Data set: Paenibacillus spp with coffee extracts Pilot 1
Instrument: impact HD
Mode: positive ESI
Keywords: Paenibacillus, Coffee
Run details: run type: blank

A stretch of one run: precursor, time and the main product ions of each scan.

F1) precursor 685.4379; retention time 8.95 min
"mass/charge","INTENSITY"
"685.438","100"

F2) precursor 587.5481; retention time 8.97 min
"mass/charge","INTENSITY"
"90.942","4"
"104.960","4"
"172.956","4"
"186.975","5"
"196.975","2"
"519.257","66"
"520.257","23"
"521.273","3"
"585.534","8"
"587.548","100"

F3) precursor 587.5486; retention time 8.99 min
"mass/charge","INTENSITY"
"90.942","3"
"104.960","8"
"158.940","3"
"172.957","7"
"186.974","3"
"519.259","71"
"520.267","15"
"521.259","3"
"585.535","11"
"587.548","100"

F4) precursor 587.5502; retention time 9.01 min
"mass/charge","INTENSITY"
"104.960","7"
"172.956","8"
"186.973","4"
"240.947","2"
"254.965","4"
"519.259","62"
"520.260","21"
"521.262","5"
"584.328","3"
"584.520","3"
"585.302","2"
"585.536","9"
"587.549","100"

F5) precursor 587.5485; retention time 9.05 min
"mass/charge","INTENSITY"
"104.959","4"
"107.937","2"
"158.939","3"
"172.955","7"
"186.973","4"
"196.973","3"
"254.965","3"
"519.259","77"
"520.261","26"
"585.532","8"
"587.548","100"

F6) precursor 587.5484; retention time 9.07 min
"mass/charge","INTENSITY"
"90.941","4"
"104.958","7"
"172.954","5"
"186.973","5"
"196.973","2"
"519.259","76"
"520.260","23"
"521.264","4"
"585.537","10"
"587.549","100"

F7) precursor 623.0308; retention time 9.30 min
"mass/charge","INTENSITY"
"184.866","4"
"214.948","11"
"228.965","8"
"230.919","5"
"289.928","5"
"291.927","5"
"331.942","12"
"351.951","7"
"353.943","4"
"371.961","5"
"391.970","4"
"393.961","17"
"395.960","5"
"413.971","16"
"415.968","14"
"455.983","20"
"475.988","26"
"477.984","38"
"540.003","93"
"541.004","12"
"558.017","25"
"623.030","100"

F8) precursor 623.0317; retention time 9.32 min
"mass/charge","INTENSITY"
"104.959","43"
"158.938","14"
"172.956","64"
"186.973","78"
"200.931","43"
"214.949","43"
"228.965","36"
"240.949","59"
"254.966","100"
"268.982","43"
"350.933","9"
"351.947","11"
"393.962","18"
"413.970","17"
"415.965","14"
"455.982","20"
"475.990","16"
"477.985","31"
"540.003","78"
"541.006","11"
"558.016","30"
"623.032","79"

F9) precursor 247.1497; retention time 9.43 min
"mass/charge","INTENSITY"
"107.028","9"
"124.057","100"
"125.063","6"
"148.059","27"
"165.088","12"

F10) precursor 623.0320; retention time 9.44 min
"mass/charge","INTENSITY"
"125.962","4"
"289.930","5"
"290.911","5"
"291.925","5"
"329.947","4"
"331.942","13"
"351.950","8"
"353.945","5"
"373.956","4"
"393.962","24"
"395.956","4"
"413.971","14"
"415.966","13"
"455.982","18"
"457.978","7"
"475.990","22"
"477.986","35"
"478.982","5"
"540.004","97"
"541.009","11"
"558.015","30"
"623.032","100"

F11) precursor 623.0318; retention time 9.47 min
"mass/charge","INTENSITY"
"269.923","4"
"287.934","4"
"289.930","6"
"291.925","5"
"329.948","4"
"331.942","12"
"351.950","9"
"353.945","7"
"373.955","5"
"393.963","21"
"395.961","5"
"413.969","14"
"415.966","14"
"455.984","19"
"457.977","7"
"475.989","21"
"477.984","37"
"478.986","4"
"540.004","90"
"541.006","13"
"558.015","29"
"623.032","100"

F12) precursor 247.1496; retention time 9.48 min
"mass/charge","INTENSITY"
"83.024","7"
"98.940","8"
"107.028","16"
"120.051","8"
"124.057","100"
"134.943","7"
"148.060","28"
"148.955","4"
"153.868","12"
"154.047","15"
"155.863","6"
"164.958","6"
"165.090","12"
"166.961","7"
"168.894","10"
"171.883","5"
"186.907","6"
"188.902","6"

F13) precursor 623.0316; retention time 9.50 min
"mass/charge","INTENSITY"
"269.922","4"
"289.929","6"
"290.914","4"
"309.937","4"
"331.942","9"
"351.950","8"
"353.945","5"
"373.956","5"
"393.962","19"
"395.960","5"
"413.970","13"
"415.965","12"
"455.981","17"
"457.979","5"
"475.988","20"
"477.985","37"
"478.983","4"
"540.004","95"
"541.008","10"
"558.015","28"
"559.017","4"
"623.031","100"

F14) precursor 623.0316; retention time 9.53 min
"mass/charge","INTENSITY"
"269.921","4"
"289.930","6"
"329.948","4"
"331.943","7"
"351.950","8"
"353.945","4"
"373.955","4"
"393.962","19"
"413.970","12"
"415.965","12"
"455.981","17"
"457.978","5"
"475.990","19"
"477.985","33"
"540.005","87"
"541.005","11"
"558.015","28"
"623.032","100"

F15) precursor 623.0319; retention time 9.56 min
"mass/charge","INTENSITY"
"269.922","5"
"287.934","4"
"289.929","6"
"290.912","4"
"291.924","4"
"329.947","5"
"331.942","10"
"333.937","4"
"351.950","7"
"373.953","4"
"393.962","19"
"413.970","13"
"415.965","10"
"455.982","17"
"457.977","5"
"475.989","22"
"477.984","32"
"540.004","90"
"541.005","11"
"558.015","30"
"559.020","4"
"623.032","100"

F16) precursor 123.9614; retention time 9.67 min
"mass/charge","INTENSITY"
"61.980","8"
"62.950","10"
"69.893","7"
"70.919","38"
"71.891","31"
"72.898","84"
"78.984","15"
"81.901","17"
"85.967","8"
"88.879","8"
"88.933","8"
"90.912","33"
"98.939","7"
"99.914","46"
"108.928","10"
"109.912","12"
"114.885","8"
"115.944","13"
"116.878","100"
"117.927","9"
"117.944","15"
"118.896","15"

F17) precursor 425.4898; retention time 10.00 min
"mass/charge","INTENSITY"
"98.940","11"
"130.972","30"
"134.927","10"
"148.986","18"
"150.925","63"
"152.922","9"
"164.960","17"
"168.937","48"
"170.938","8"
"176.945","17"
"192.944","8"
"194.955","25"
"224.969","100"
"225.974","10"
"267.928","9"
"287.933","8"
"289.931","10"
"290.933","10"
"308.945","10"
"331.944","13"
"393.964","11"
"415.967","13"
